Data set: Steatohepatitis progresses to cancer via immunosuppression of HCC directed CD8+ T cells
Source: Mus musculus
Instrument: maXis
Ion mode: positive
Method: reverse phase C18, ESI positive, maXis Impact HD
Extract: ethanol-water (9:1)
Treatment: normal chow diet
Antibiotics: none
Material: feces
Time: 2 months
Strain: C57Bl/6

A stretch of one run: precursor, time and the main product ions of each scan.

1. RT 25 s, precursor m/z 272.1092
272.1108 : 100 | 114.0649 : 37 | 174.0850 : 20 | 196.0713 : 17 | 83.0524 : 17 | 226.0769 : 15 | 255.1420 : 15 | 176.9389 : 15 | 190.1043 : 15 | 100.9897 : 13 | 131.0031 : 13 | 173.0882 : 13 | 235.0691 : 13 | 164.9815 : 12 | 185.0621 : 12 | 228.0950 : 12 | 231.1318 : 12 | 127.0484 : 12

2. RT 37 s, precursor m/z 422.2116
422.2126 : 100 | 337.1569 : 27 | 319.1483 : 18 | 355.1913 : 14 | 339.2230 : 14 | 217.0656 : 11 | 295.0797 : 10 | 86.0612 : 9 | 287.1181 : 9 | 272.1095 : 8 | 115.0850 : 8 | 149.0724 : 8 | 404.2113 : 8 | 268.1064 : 8 | 240.0215 : 7 | 327.0850 : 7 | 353.1898 : 7 | 390.2016 : 7

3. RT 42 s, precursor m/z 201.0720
201.0687 : 100 | 177.9503 : 19 | 185.0702 : 19 | 161.0112 : 17 | 86.0975 : 16 | 149.0311 : 14 | 176.9680 : 14 | 99.0408 : 13 | 163.0858 : 13 | 85.0635 : 12 | 128.9769 : 12 | 84.0801 : 12 | 134.9474 : 12 | 156.1014 : 12 | 177.0181 : 12 | 87.1029 : 11 | 85.0267 : 10 | 165.9526 : 10

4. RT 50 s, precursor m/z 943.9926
943.9806 : 100 | 587.4856 : 15 | 702.6375 : 14 | 434.0263 : 14 | 650.6397 : 14 | 692.1410 : 12 | 289.0164 : 12 | 390.0933 : 11 | 606.0843 : 11 | 554.6347 : 10 | 449.4604 : 10 | 502.2589 : 9 | 627.9386 : 9 | 232.0564 : 9 | 524.9126 : 9 | 653.0837 : 9 | 221.0230 : 8 | 408.1857 : 8

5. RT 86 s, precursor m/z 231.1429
231.1454 : 100 | 114.0660 : 42 | 137.0625 : 23 | 190.1236 : 18 | 118.0812 : 17 | 196.9862 : 17 | 177.0067 : 15 | 129.0585 : 13 | 143.0000 : 12 | 206.9812 : 12 | 211.0842 : 11 | 168.1185 : 11 | 216.1026 : 10 | 179.9674 : 10 | 204.9756 : 10 | 186.0051 : 9 | 126.9686 : 9 | 129.1034 : 9

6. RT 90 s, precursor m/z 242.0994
242.0980 : 100 | 195.9652 : 20 | 236.1197 : 19 | 201.0544 : 14 | 213.0331 : 14 | 188.9451 : 13 | 97.1049 : 13 | 122.0605 : 13 | 165.0873 : 13 | 98.0583 : 12 | 112.0832 : 12 | 200.0573 : 12 | 225.0470 : 12 | 147.0402 : 11 | 206.0509 : 11 | 149.0557 : 11 | 221.0664 : 11 | 125.0359 : 11

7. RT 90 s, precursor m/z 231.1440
231.1440 : 100 | 114.0654 : 48 | 132.1039 : 18 | 218.0794 : 14 | 209.0574 : 14 | 188.0673 : 13 | 138.0718 : 12 | 85.0460 : 11 | 144.0605 : 11 | 110.0731 : 11 | 145.0589 : 11 | 212.1038 : 11 | 202.0179 : 10 | 189.1208 : 10 | 203.0193 : 10 | 156.0784 : 9 | 192.9046 : 9 | 84.0829 : 9

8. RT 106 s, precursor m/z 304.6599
205.1156 : 100 | 118.0871 : 47 | 159.1118 : 40 | 132.0661 : 32 | 282.1559 : 28 | 206.1213 : 25 | 217.1278 : 24 | 153.0662 : 22 | 303.1284 : 22 | 207.1227 : 22 | 225.0767 : 20 | 134.0605 : 19 | 251.1676 : 18 | 275.1227 : 18 | 289.1414 : 18 | 303.1580 : 17 | 184.0554 : 16 | 287.1653 : 15

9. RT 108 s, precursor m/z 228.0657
228.0653 : 100 | 133.0338 : 48 | 212.0922 : 47 | 116.0690 : 45 | 218.0661 : 26 | 84.0828 : 25 | 139.0406 : 22 | 182.0937 : 20 | 205.1148 : 19 | 213.0442 : 19 | 176.1212 : 15 | 210.0784 : 15 | 138.0637 : 14 | 163.9404 : 14 | 186.9534 : 14 | 105.0038 : 13 | 147.0824 : 13 | 111.0536 : 12

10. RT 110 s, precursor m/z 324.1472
324.1519 : 100 | 276.1310 : 96 | 322.0932 : 95 | 322.1493 : 85 | 263.1179 : 69 | 305.1403 : 65 | 116.0767 : 58 | 310.1537 : 58 | 258.1309 : 51 | 247.1212 : 47 | 289.1999 : 47 | 86.0639 : 44 | 235.1546 : 44 | 98.0627 : 43 | 168.0571 : 42 | 309.1291 : 42 | 308.1528 : 41 | 154.0852 : 39

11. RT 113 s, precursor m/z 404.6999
404.6979 : 100 | 319.1555 : 41 | 201.0882 : 32 | 219.0992 : 23 | 86.0985 : 21 | 195.0650 : 21 | 389.1847 : 17 | 403.1243 : 17 | 402.7296 : 17 | 360.1763 : 16 | 225.0830 : 16 | 324.1862 : 16 | 90.0565 : 15 | 276.1526 : 15 | 395.6920 : 15 | 373.1824 : 15 | 402.2082 : 15 | 230.0521 : 14

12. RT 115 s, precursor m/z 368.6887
367.1471 : 100 | 367.1815 : 66 | 360.1770 : 40 | 252.0678 : 37 | 229.1214 : 31 | 351.1173 : 31 | 339.2249 : 24 | 316.1458 : 23 | 105.0696 : 23 | 367.1013 : 21 | 361.1794 : 19 | 119.0862 : 18 | 366.2069 : 17 | 361.1578 : 16 | 254.0809 : 16 | 333.1596 : 15 | 351.1857 : 15 | 244.0597 : 14

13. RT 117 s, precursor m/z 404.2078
404.2065 : 100 | 368.1618 : 27 | 402.2238 : 23 | 315.1076 : 21 | 129.1043 : 20 | 385.1574 : 20 | 202.0794 : 20 | 183.1133 : 17 | 402.1056 : 16 | 356.0930 : 15 | 388.1618 : 15 | 87.0576 : 15 | 243.0854 : 15 | 271.0402 : 14 | 357.1084 : 14 | 251.1032 : 14 | 132.0624 : 14 | 182.1310 : 14

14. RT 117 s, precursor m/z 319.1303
211.0833 : 100 | 301.1148 : 65 | 317.1628 : 38 | 240.0196 : 34 | 187.0779 : 33 | 86.0976 : 32 | 119.0498 : 31 | 113.9144 : 30 | 183.0770 : 30 | 109.0303 : 27 | 188.9515 : 27 | 189.0439 : 27 | 203.0776 : 27 | 262.1168 : 27 | 166.0828 : 26 | 253.0970 : 25 | 133.0116 : 24 | 273.1076 : 24

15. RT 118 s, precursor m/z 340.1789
338.1761 : 100 | 319.1437 : 90 | 340.1797 : 89 | 86.0971 : 74 | 177.0639 : 72 | 118.0829 : 71 | 338.1385 : 65 | 208.0619 : 60 | 225.0797 : 58 | 130.0849 : 55 | 202.0774 : 54 | 189.0884 : 52 | 323.1469 : 52 | 211.1051 : 50 | 129.1050 : 49 | 186.0286 : 49 | 211.0543 : 49 | 110.0729 : 48

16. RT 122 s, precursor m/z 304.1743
304.1707 : 100 | 245.1277 : 31 | 302.1993 : 31 | 132.0827 : 21 | 200.1053 : 18 | 285.1767 : 17 | 285.1361 : 15 | 203.1381 : 14 | 147.1140 : 13 | 287.1626 : 13 | 213.1638 : 12 | 217.1310 : 12 | 102.0900 : 11 | 187.0824 : 10 | 209.0822 : 10 | 185.1605 : 10 | 287.0919 : 9 | 126.0905 : 8

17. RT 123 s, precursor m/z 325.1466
166.0611 : 100 | 325.1468 : 46 | 120.0529 : 23 | 144.0802 : 23 | 306.1410 : 22 | 252.1312 : 22 | 323.1512 : 20 | 114.0577 : 17 | 194.1067 : 17 | 110.0711 : 16 | 182.0530 : 16 | 305.1322 : 16 | 223.0664 : 15 | 220.1318 : 14 | 196.1401 : 14 | 196.0929 : 13 | 156.0830 : 13 | 128.0641 : 13

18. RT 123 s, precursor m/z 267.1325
267.1292 : 100 | 140.0697 : 73 | 211.1421 : 56 | 120.0812 : 50 | 136.0455 : 43 | 137.0600 : 43 | 224.1270 : 42 | 232.0421 : 39 | 183.1513 : 37 | 221.0955 : 35 | 251.1414 : 35 | 149.0080 : 32 | 170.0254 : 32 | 256.0709 : 31 | 213.0826 : 30 | 243.0655 : 29 | 246.1784 : 29 | 150.0784 : 28

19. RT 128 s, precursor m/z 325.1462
166.0599 : 100 | 323.1558 : 34 | 167.0703 : 31 | 120.0552 : 30 | 252.1689 : 22 | 154.0565 : 21 | 144.0842 : 20 | 263.0986 : 20 | 318.1663 : 19 | 323.1204 : 19 | 245.0545 : 18 | 263.0778 : 18 | 294.0984 : 17 | 220.0986 : 17 | 84.0830 : 16 | 196.0579 : 15 | 163.1171 : 15 | 213.1189 : 14

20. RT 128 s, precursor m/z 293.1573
293.1546 : 100 | 114.0627 : 34 | 291.1783 : 30 | 84.0805 : 30 | 200.0702 : 30 | 164.0903 : 30 | 291.1948 : 30 | 182.1215 : 27 | 197.0582 : 24 | 276.0745 : 24 | 291.0988 : 23 | 86.0974 : 22 | 156.0678 : 22 | 274.1264 : 22 | 107.0497 : 22 | 197.0918 : 21 | 149.0854 : 21 | 128.0718 : 17

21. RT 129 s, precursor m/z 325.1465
166.0593 : 100 | 325.1463 : 77 | 323.1587 : 54 | 306.1039 : 32 | 120.0549 : 29 | 323.1260 : 27 | 180.0826 : 26 | 183.1481 : 26 | 144.0822 : 20 | 294.0932 : 20 | 120.0843 : 19 | 174.0747 : 19 | 178.0714 : 19 | 278.1818 : 19 | 315.6581 : 18 | 171.1449 : 17 | 213.1150 : 17 | 231.0676 : 17

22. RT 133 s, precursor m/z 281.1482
281.1494 : 100 | 147.0882 : 26 | 236.1244 : 14 | 84.0834 : 13 | 200.8196 : 12 | 139.0817 : 11 | 121.0148 : 10 | 114.0664 : 10 | 263.1441 : 10 | 134.0593 : 10 | 148.0959 : 10 | 131.0617 : 9 | 137.0565 : 9 | 153.1444 : 9 | 210.0573 : 8 | 142.0496 : 8 | 130.0851 : 8 | 218.1089 : 8

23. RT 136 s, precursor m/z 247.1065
247.1072 : 100 | 229.2010 : 78 | 156.0788 : 64 | 174.0921 : 40 | 184.0737 : 40 | 130.0676 : 35 | 155.1202 : 29 | 91.0536 : 24 | 168.0792 : 23 | 230.0777 : 23 | 170.0582 : 19 | 188.0680 : 19 | 158.0575 : 18 | 192.0963 : 18 | 225.0873 : 18 | 143.0772 : 18 | 160.0731 : 17 | 210.1021 : 17

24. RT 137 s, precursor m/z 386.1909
182.0800 : 100 | 136.0763 : 49 | 384.2041 : 46 | 384.1657 : 36 | 282.1570 : 23 | 340.2240 : 22 | 208.0582 : 21 | 384.1289 : 21 | 319.1460 : 19 | 263.1087 : 18 | 110.0719 : 18 | 368.1562 : 18 | 366.1225 : 17 | 285.1611 : 16 | 322.2052 : 16 | 165.0546 : 15 | 348.1516 : 15 | 116.0718 : 15

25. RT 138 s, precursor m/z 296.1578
191.1181 : 100 | 296.1597 : 78 | 166.0851 : 57 | 278.1709 : 43 | 120.0813 : 37 | 136.0756 : 30 | 294.1909 : 27 | 254.1532 : 25 | 208.0613 : 25 | 166.0582 : 24 | 192.1158 : 23 | 277.1157 : 22 | 236.1443 : 20 | 294.1678 : 20 | 219.0671 : 19 | 206.1131 : 18 | 145.0832 : 17 | 178.0877 : 17

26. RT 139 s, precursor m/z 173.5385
161.0115 : 100 | 148.0390 : 64 | 162.0296 : 64 | 170.0158 : 50 | 162.0541 : 28 | 132.1026 : 25 | 113.9626 : 25 | 150.0171 : 22 | 156.1007 : 18 | 153.0289 : 17 | 147.0120 : 15 | 145.0497 : 14 | 150.0413 : 13 | 169.8402 : 13 | 139.0197 : 12 | 137.1106 : 10 | 126.0949 : 9 | 169.1158 : 9

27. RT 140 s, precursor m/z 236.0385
236.0386 : 100 | 162.0532 : 82 | 191.0945 : 13 | 208.0040 : 13 | 221.0237 : 13 | 193.0518 : 12 | 86.1006 : 12 | 207.0286 : 12 | 233.9897 : 12 | 190.0182 : 11 | 190.0859 : 11 | 218.0893 : 11 | 212.0834 : 10 | 218.0534 : 10 | 101.0574 : 9 | 228.0473 : 9 | 144.0495 : 9 | 192.0275 : 8

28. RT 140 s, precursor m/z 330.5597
162.0542 : 100 | 282.0258 : 50 | 208.0581 : 40 | 190.0486 : 20 | 264.0180 : 12 | 300.0379 : 10 | 163.0547 : 9 | 192.0292 : 8 | 220.0278 : 8 | 256.0474 : 8 | 144.0446 : 8 | 254.0310 : 7 | 246.0048 : 7 | 236.0350 : 6 | 238.0352 : 6 | 283.0298 : 6 | 116.0713 : 6 | 202.0140 : 5

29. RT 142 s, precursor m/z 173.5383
162.0307 : 100 | 132.1013 : 61 | 161.0120 : 51 | 86.0993 : 32 | 170.0203 : 29 | 113.9638 : 28 | 148.0384 : 27 | 147.0130 : 23 | 162.0520 : 22 | 133.0141 : 19 | 132.0050 : 17 | 134.0958 : 15 | 161.0387 : 14 | 131.0566 : 12 | 152.0128 : 12 | 154.9698 : 12 | 171.0546 : 11 | 128.1137 : 10

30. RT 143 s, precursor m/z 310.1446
310.1448 : 100 | 146.0256 : 35 | 308.1573 : 4 | 308.1231 : 4 | 207.1128 : 4 | 100.0191 : 3 | 127.0395 : 3 | 282.1002 : 3 | 199.1113 : 3 | 136.0760 : 3 | 137.0440 : 3 | 194.0955 : 3 | 208.0096 : 3 | 208.0282 : 3 | 207.0613 : 3 | 308.2002 : 3 | 164.1099 : 3 | 249.1179 : 3

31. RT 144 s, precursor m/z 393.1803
120.0819 : 100 | 166.0843 : 81 | 312.2162 : 69 | 393.1759 : 49 | 391.1949 : 27 | 217.0732 : 24 | 251.1024 : 19 | 391.1551 : 17 | 180.0664 : 14 | 329.1317 : 13 | 384.1713 : 13 | 277.1176 : 13 | 377.1721 : 12 | 372.1708 : 12 | 382.1589 : 11 | 313.2206 : 11 | 253.1387 : 10 | 114.0627 : 10

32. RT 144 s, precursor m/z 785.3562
785.3560 : 100 | 319.1473 : 43 | 134.0598 : 41 | 404.1993 : 39 | 782.3701 : 33 | 782.2758 : 27 | 190.1073 : 22 | 305.1353 : 22 | 213.1253 : 21 | 210.0722 : 21 | 215.1132 : 21 | 324.1281 : 20 | 329.1329 : 20 | 783.3321 : 20 | 255.0440 : 19 | 425.1799 : 18 | 190.0459 : 18 | 358.1993 : 18

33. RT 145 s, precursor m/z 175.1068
132.1021 : 100 | 86.0979 : 73 | 175.1042 : 54 | 129.1045 : 43 | 157.1003 : 12 | 104.0677 : 10 | 144.1084 : 10 | 149.0436 : 10 | 130.0863 : 10 | 103.8824 : 7 | 161.0458 : 7 | 163.1253 : 6

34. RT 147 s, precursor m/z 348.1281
348.1291 : 100 | 330.1165 : 53 | 331.1243 : 37 | 114.0669 : 24 | 346.1384 : 17 | 244.1112 : 17 | 346.1760 : 16 | 132.0411 : 16 | 311.0708 : 10 | 197.0654 : 9 | 332.1484 : 9 | 188.0843 : 9 | 140.0697 : 9 | 332.1145 : 8 | 288.1170 : 8 | 141.0488 : 7 | 168.0757 : 7 | 183.0777 : 7

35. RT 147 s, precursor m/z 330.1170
132.0444 : 100 | 330.1184 : 80 | 116.0715 : 75 | 244.1070 : 47 | 185.1657 : 38 | 213.1587 : 33 | 173.1343 : 23 | 328.1997 : 20 | 321.1677 : 17 | 328.1356 : 15 | 314.1147 : 14 | 183.1058 : 13 | 216.1131 : 13 | 251.1301 : 13 | 174.1045 : 13 | 313.1104 : 12 | 293.1359 : 12 | 120.0425 : 12

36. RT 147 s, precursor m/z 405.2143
405.2133 : 100 | 132.0822 : 99 | 84.0819 : 30 | 403.2310 : 17 | 257.1853 : 17 | 86.0965 : 12 | 403.1921 : 11 | 360.1485 : 10 | 201.1212 : 10 | 205.0975 : 10 | 403.0961 : 8 | 184.0936 : 8 | 260.1371 : 8 | 388.1657 : 8 | 156.0766 : 7 | 210.1140 : 7 | 385.1436 : 7 | 387.1267 : 7

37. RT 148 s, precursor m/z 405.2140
132.0834 : 100 | 405.2147 : 91 | 84.0822 : 26 | 257.1848 : 16 | 403.2201 : 12 | 86.0980 : 11 | 288.1350 : 10 | 144.1045 : 9 | 116.0703 : 9 | 403.1810 : 9 | 403.1381 : 7 | 198.0831 : 7 | 283.1739 : 6 | 284.1239 : 6 | 389.2012 : 5 | 192.0626 : 5 | 395.1808 : 5 | 403.2664 : 5

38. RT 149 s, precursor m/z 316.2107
316.2109 : 100 | 102.0905 : 22 | 86.0977 : 22 | 187.1035 : 19 | 159.1116 : 18 | 201.1207 : 18 | 279.1324 : 18 | 314.1649 : 17 | 272.1297 : 12 | 195.0992 : 12 | 299.0989 : 12 | 298.1278 : 12 | 174.0866 : 11 | 279.0982 : 11 | 162.1298 : 10 | 201.1001 : 10 | 116.0723 : 10 | 219.1306 : 9

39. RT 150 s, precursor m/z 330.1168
330.1190 : 100 | 132.0439 : 59 | 185.1659 : 54 | 86.0956 : 51 | 244.1047 : 44 | 328.1653 : 43 | 116.0706 : 34 | 213.1535 : 34 | 123.0436 : 33 | 270.1177 : 29 | 84.0805 : 28 | 328.1379 : 28 | 136.0853 : 27 | 130.0641 : 24 | 195.1658 : 23 | 276.0950 : 22 | 114.0667 : 21 | 120.0817 : 21

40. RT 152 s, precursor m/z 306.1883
306.1898 : 100 | 156.0764 : 31 | 228.1613 : 30 | 252.1577 : 26 | 304.1724 : 26 | 304.1489 : 24 | 235.1290 : 23 | 120.0799 : 22 | 210.1435 : 22 | 96.0450 : 22 | 251.1329 : 20 | 117.0554 : 19 | 136.0611 : 19 | 165.0550 : 18 | 256.1098 : 18 | 180.1001 : 18 | 188.0673 : 17 | 84.0797 : 16

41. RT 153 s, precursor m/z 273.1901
273.1911 : 100 | 168.1356 : 45 | 214.1438 : 44 | 116.0704 : 25 | 231.2119 : 24 | 271.1851 : 24 | 128.0717 : 23 | 213.1140 : 21 | 254.1432 : 19 | 133.0648 : 18 | 148.1149 : 18 | 94.9835 : 17 | 180.0798 : 17 | 197.8441 : 17 | 225.1540 : 17 | 262.7870 : 17 | 134.0229 : 16 | 144.1051 : 16

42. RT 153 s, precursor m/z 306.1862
156.0792 : 100 | 116.0732 : 85 | 262.1267 : 84 | 304.2008 : 78 | 180.0823 : 72 | 120.0802 : 68 | 130.0941 : 62 | 136.0568 : 62 | 254.1582 : 61 | 288.1818 : 61 | 304.1642 : 61 | 304.1390 : 57 | 107.0470 : 55 | 201.1175 : 53 | 222.0737 : 53 | 288.1204 : 52 | 130.0523 : 50 | 84.0812 : 47

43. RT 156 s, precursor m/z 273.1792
273.1786 : 100 | 106.0660 : 5 | 228.1285 : 5 | 263.0919 : 5 | 116.0702 : 4 | 243.1264 : 4 | 222.0847 : 4 | 192.1368 : 4 | 207.1246 : 4 | 227.0858 : 4 | 149.0139 : 4 | 86.0998 : 4 | 209.1049 : 4 | 249.8804 : 4 | 251.0720 : 4 | 87.1025 : 4 | 128.0710 : 4 | 154.1003 : 4

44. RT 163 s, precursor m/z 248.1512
248.1507 : 100 | 225.0880 : 83 | 155.1191 : 20 | 119.0481 : 12 | 229.2033 : 12 | 177.0950 : 10 | 193.8581 : 10 | 226.0951 : 10 | 84.0824 : 9 | 135.1160 : 8 | 129.1396 : 8 | 207.1221 : 7 | 204.1416 : 7 | 222.0494 : 7 | 181.0821 : 6 | 204.0875 : 6 | 177.0349 : 6 | 211.1382 : 6

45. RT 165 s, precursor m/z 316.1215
234.1470 : 100 | 316.1198 : 29 | 235.1539 : 22 | 114.0664 : 20 | 314.1876 : 20 | 125.0953 : 19 | 149.0606 : 18 | 116.0715 : 14 | 138.0536 : 14 | 158.1171 : 14 | 143.1098 : 10 | 314.1122 : 9 | 303.0897 : 9 | 283.1564 : 8 | 255.0633 : 8 | 107.0873 : 8 | 127.0489 : 8 | 175.1075 : 8

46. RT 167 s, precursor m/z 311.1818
311.1826 : 100 | 293.1716 : 11 | 309.1763 : 8 | 164.1113 : 6 | 147.0423 : 5 | 309.1316 : 5 | 266.1888 : 5 | 309.2234 : 5 | 263.1595 : 5 | 124.0630 : 5 | 179.0701 : 5 | 220.1355 : 5 | 247.1220 : 5 | 200.0798 : 5 | 166.0465 : 4 | 273.1156 : 4 | 275.1182 : 4 | 294.1800 : 4

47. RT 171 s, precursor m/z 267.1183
267.1179 : 100 | 223.0296 : 4 | 121.0650 : 2 | 249.1500 : 2 | 120.0809 : 2 | 149.0574 : 2 | 195.0909 : 2 | 186.0406 : 2 | 147.0412 : 1 | 259.0511 : 1 | 209.0362 : 1 | 241.0379 : 1 | 226.0827 : 1 | 246.1266 : 1 | 258.1543 : 1 | 149.0772 : 1 | 253.7392 : 1 | 202.0579 : 1

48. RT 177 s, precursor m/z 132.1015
132.0997 : 100 | 86.0977 : 53 | 113.9635 : 11 | 103.0152 : 10 | 91.0535 : 8

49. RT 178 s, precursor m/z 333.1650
333.1652 : 100 | 291.1422 : 42 | 259.1155 : 24 | 174.0546 : 16 | 292.1439 : 15 | 149.0591 : 15 | 245.0907 : 14 | 142.0854 : 12 | 317.0925 : 11 | 188.0729 : 10 | 155.0801 : 10 | 112.0886 : 9 | 313.1159 : 9 | 243.1053 : 8 | 86.0971 : 8 | 320.1108 : 7 | 123.0438 : 7 | 318.0938 : 7

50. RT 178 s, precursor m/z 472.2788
472.2794 : 100 | 206.1144 : 23 | 236.1240 : 17 | 469.2927 : 13 | 137.0601 : 12 | 455.2507 : 11 | 237.1263 : 9 | 470.2577 : 7 | 324.2256 : 6 | 86.0979 : 6 | 469.2213 : 5 | 175.1052 : 4 | 470.2169 : 4 | 205.1367 : 4 | 299.1020 : 4 | 207.1213 : 4 | 201.1233 : 4 | 297.1224 : 3

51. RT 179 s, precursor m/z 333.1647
333.1649 : 100 | 317.0898 : 68 | 289.0981 : 34 | 318.0965 : 32 | 291.1429 : 27 | 260.0897 : 26 | 272.0920 : 24 | 116.0710 : 24 | 123.0431 : 24 | 292.1465 : 23 | 315.1031 : 23 | 194.0807 : 22 | 148.0748 : 22 | 140.0718 : 21 | 314.1423 : 21 | 331.1586 : 20 | 295.0921 : 17 | 331.1001 : 17

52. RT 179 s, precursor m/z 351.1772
248.1373 : 100 | 249.1427 : 34 | 145.0501 : 25 | 243.1482 : 24 | 216.1214 : 24 | 123.1163 : 22 | 250.1500 : 22 | 349.2179 : 20 | 253.1336 : 18 | 202.1065 : 17 | 266.1454 : 16 | 349.1606 : 15 | 81.0359 : 13 | 135.0883 : 13 | 245.1457 : 12 | 335.1319 : 12 | 203.1137 : 12 | 324.2260 : 12

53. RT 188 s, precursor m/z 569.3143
569.3123 : 100 | 567.2498 : 9 | 150.0894 : 7 | 147.0395 : 7 | 567.1812 : 7 | 263.1346 : 7 | 245.1057 : 7 | 566.1973 : 6 | 420.1840 : 6 | 186.1092 : 5 | 402.3121 : 5 | 161.1779 : 5 | 204.1020 : 5 | 325.1482 : 5 | 395.1910 : 5 | 185.0870 : 5 | 237.1519 : 4 | 309.1014 : 4

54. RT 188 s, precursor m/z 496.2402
496.2451 : 100 | 494.1612 : 25 | 177.0538 : 20 | 408.1367 : 19 | 316.1485 : 17 | 494.2129 : 16 | 494.2553 : 16 | 493.2187 : 15 | 325.0934 : 14 | 437.1850 : 14 | 481.1905 : 14 | 493.2731 : 14 | 483.2458 : 14 | 493.3100 : 13 | 281.1807 : 12 | 116.0680 : 12 | 203.0717 : 12 | 212.0661 : 12

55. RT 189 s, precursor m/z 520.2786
520.2776 : 100 | 206.1162 : 66 | 425.2454 : 45 | 220.1327 : 16 | 426.2436 : 12 | 518.2227 : 10 | 207.1169 : 10 | 518.2589 : 9 | 277.1886 : 9 | 159.0898 : 7 | 161.0547 : 7 | 307.1223 : 7 | 517.2013 : 6 | 196.1092 : 6 | 414.2064 : 6 | 454.2260 : 6 | 156.0739 : 5 | 234.1212 : 5

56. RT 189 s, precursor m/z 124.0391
124.0382 : 100 | 78.0340 : 11

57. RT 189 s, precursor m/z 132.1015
132.0997 : 100 | 86.0969 : 83 | 113.9638 : 7 | 128.0612 : 6 | 87.0869 : 4

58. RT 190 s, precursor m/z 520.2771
520.2795 : 100 | 206.1157 : 42 | 425.2406 : 20 | 277.1870 : 20 | 426.2451 : 18 | 517.2479 : 17 | 183.0867 : 15 | 251.1357 : 15 | 301.1228 : 15 | 518.2711 : 14 | 415.1040 : 13 | 220.1311 : 13 | 503.7617 : 13 | 402.1720 : 13 | 255.1275 : 12 | 518.2965 : 12 | 174.1071 : 12 | 188.0616 : 12

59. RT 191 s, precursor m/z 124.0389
124.0385 : 100 | 96.0423 : 7

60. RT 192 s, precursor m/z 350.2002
348.2191 : 100 | 350.2051 : 96 | 348.1510 : 74 | 157.1311 : 73 | 348.1877 : 73 | 147.1139 : 63 | 258.1931 : 61 | 312.1055 : 51 | 330.1062 : 45 | 107.0813 : 38 | 185.1209 : 36 | 269.1914 : 35 | 273.1486 : 35 | 319.0869 : 35 | 168.0846 : 34 | 147.0428 : 33 | 311.1228 : 33 | 219.1220 : 32

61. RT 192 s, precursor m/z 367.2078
367.2084 : 100 | 365.1860 : 40 | 348.1876 : 36 | 84.0825 : 36 | 86.0975 : 34 | 265.0819 : 28 | 365.1252 : 28 | 349.1970 : 27 | 365.2379 : 24 | 259.0966 : 23 | 119.0857 : 21 | 157.1003 : 21 | 198.1337 : 21 | 350.2263 : 20 | 143.1031 : 19 | 222.0965 : 19 | 238.1580 : 19 | 223.1138 : 18

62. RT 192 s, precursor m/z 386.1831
386.1794 : 100 | 384.2016 : 34 | 265.0820 : 32 | 367.2033 : 30 | 182.0480 : 27 | 194.0471 : 23 | 366.1843 : 21 | 310.1470 : 21 | 384.1515 : 21 | 219.0672 : 17 | 341.0953 : 15 | 297.1105 : 14 | 220.1004 : 14 | 371.1809 : 14 | 107.0499 : 14 | 114.0674 : 14 | 146.0975 : 14 | 367.1289 : 14

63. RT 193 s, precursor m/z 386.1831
386.1865 : 100 | 384.2401 : 29 | 384.1117 : 27 | 341.1018 : 25 | 237.0891 : 24 | 174.0555 : 22 | 384.2110 : 20 | 313.1721 : 18 | 137.0660 : 17 | 213.1180 : 17 | 231.1149 : 17 | 165.0696 : 17 | 384.6714 : 16 | 255.1173 : 16 | 302.1532 : 15 | 355.6878 : 15 | 214.0853 : 15 | 194.0448 : 14

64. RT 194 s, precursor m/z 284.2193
284.2213 : 100 | 203.1437 : 18 | 163.1491 : 17 | 251.0882 : 14 | 256.1389 : 14 | 132.0706 : 14 | 267.1552 : 13 | 250.1419 : 13 | 139.0584 : 12 | 239.1608 : 12 | 86.9158 : 11 | 112.0816 : 11 | 180.1739 : 11 | 181.0832 : 11 | 189.0892 : 11 | 160.0535 : 11 | 180.0790 : 11 | 189.1607 : 11

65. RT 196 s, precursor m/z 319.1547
246.1349 : 100 | 301.1530 : 99 | 257.1664 : 84 | 182.0760 : 61 | 265.1511 : 58 | 317.1446 : 58 | 86.0969 : 57 | 147.1164 : 57 | 312.8177 : 57 | 303.1343 : 56 | 302.1619 : 55 | 300.2276 : 53 | 107.0492 : 52 | 110.1029 : 51 | 217.0959 : 51 | 283.1253 : 48 | 118.1220 : 45 | 283.1041 : 45

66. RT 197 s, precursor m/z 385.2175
385.2202 : 100 | 383.2072 : 38 | 347.1809 : 18 | 365.1942 : 16 | 131.0900 : 10 | 301.1793 : 10 | 367.1565 : 10 | 368.2084 : 10 | 152.0577 : 10 | 169.0761 : 10 | 177.0547 : 10 | 215.1212 : 9 | 383.1469 : 9 | 242.0861 : 9 | 248.2085 : 9 | 86.0982 : 8 | 370.1819 : 8 | 310.1127 : 8

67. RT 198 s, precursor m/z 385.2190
385.2143 : 100 | 383.1968 : 72 | 383.2446 : 33 | 214.0206 : 30 | 129.1025 : 29 | 329.1084 : 28 | 368.1957 : 26 | 185.1344 : 21 | 373.8545 : 21 | 383.1557 : 20 | 367.1720 : 19 | 116.0688 : 19 | 196.0781 : 19 | 347.1848 : 19 | 159.0852 : 18 | 270.1201 : 18 | 301.1613 : 18 | 346.1093 : 18

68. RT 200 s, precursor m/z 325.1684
280.1622 : 100 | 182.0827 : 74 | 261.1004 : 66 | 323.2327 : 63 | 150.0590 : 62 | 164.0685 : 58 | 292.1891 : 56 | 309.1997 : 53 | 323.1451 : 49 | 125.0948 : 48 | 301.1445 : 47 | 217.1572 : 45 | 315.1710 : 45 | 213.1532 : 44 | 153.0954 : 43 | 311.1278 : 42 | 116.0675 : 41 | 203.0650 : 41

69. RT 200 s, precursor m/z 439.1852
439.1830 : 100 | 323.0829 : 42 | 437.2520 : 27 | 437.2249 : 24 | 437.2752 : 24 | 198.0842 : 21 | 137.0573 : 17 | 244.0718 : 17 | 421.6631 : 17 | 201.0554 : 16 | 187.1014 : 15 | 348.1257 : 15 | 419.1757 : 15 | 285.0686 : 14 | 201.0977 : 14 | 116.0720 : 13 | 333.1140 : 13 | 264.0700 : 12

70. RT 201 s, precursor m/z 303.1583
133.0625 : 100 | 267.1363 : 63 | 191.1046 : 23 | 239.1057 : 14 | 134.0632 : 12 | 180.1026 : 12 | 174.1032 : 11 | 120.0794 : 11 | 86.0980 : 10 | 285.2325 : 10 | 301.1645 : 9 | 285.1492 : 9 | 145.0616 : 9 | 192.1081 : 8 | 301.1909 : 8 | 173.0939 : 8 | 147.0758 : 8 | 249.1452 : 8

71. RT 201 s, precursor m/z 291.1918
84.0811 : 100 | 261.1180 : 96 | 154.0460 : 92 | 268.1979 : 92 | 220.1346 : 90 | 183.0860 : 76 | 255.1729 : 73 | 100.0737 : 71 | 91.0537 : 65 | 235.1523 : 65 | 88.0422 : 63 | 116.0715 : 61 | 182.0813 : 61 | 275.1341 : 61 | 185.0768 : 59 | 256.9031 : 59 | 230.0544 : 57 | 266.1382 : 57

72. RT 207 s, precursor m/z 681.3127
496.2436 : 100 | 540.2327 : 87 | 591.2831 : 42 | 305.1470 : 41 | 635.2744 : 38 | 327.1341 : 35 | 355.1621 : 25 | 497.2426 : 20 | 328.1371 : 15 | 381.1421 : 14 | 309.1166 : 13 | 636.2731 : 13 | 542.2349 : 12 | 356.1732 : 12 | 592.2930 : 12 | 283.1471 : 11 | 287.1380 : 11 | 299.1371 : 11

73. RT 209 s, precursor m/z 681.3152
540.2335 : 100 | 496.2427 : 79 | 305.1500 : 63 | 635.2708 : 53 | 327.1329 : 46 | 592.2882 : 40 | 591.2852 : 36 | 355.1640 : 26 | 541.2403 : 26 | 678.3267 : 25 | 522.2245 : 24 | 287.1401 : 18 | 679.3727 : 17 | 678.3885 : 16 | 660.3751 : 15 | 497.2452 : 14 | 617.2679 : 14 | 306.1510 : 14

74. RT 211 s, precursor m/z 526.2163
526.2142 : 100 | 494.1945 : 85 | 353.1162 : 60 | 325.1169 : 47 | 524.2964 : 45 | 385.1402 : 41 | 354.1122 : 32 | 523.2726 : 32 | 295.1048 : 26 | 313.1116 : 26 | 140.0697 : 24 | 204.0639 : 24 | 505.2150 : 24 | 298.0919 : 24 | 259.0895 : 23 | 351.6593 : 22 | 209.0555 : 21 | 337.1023 : 21
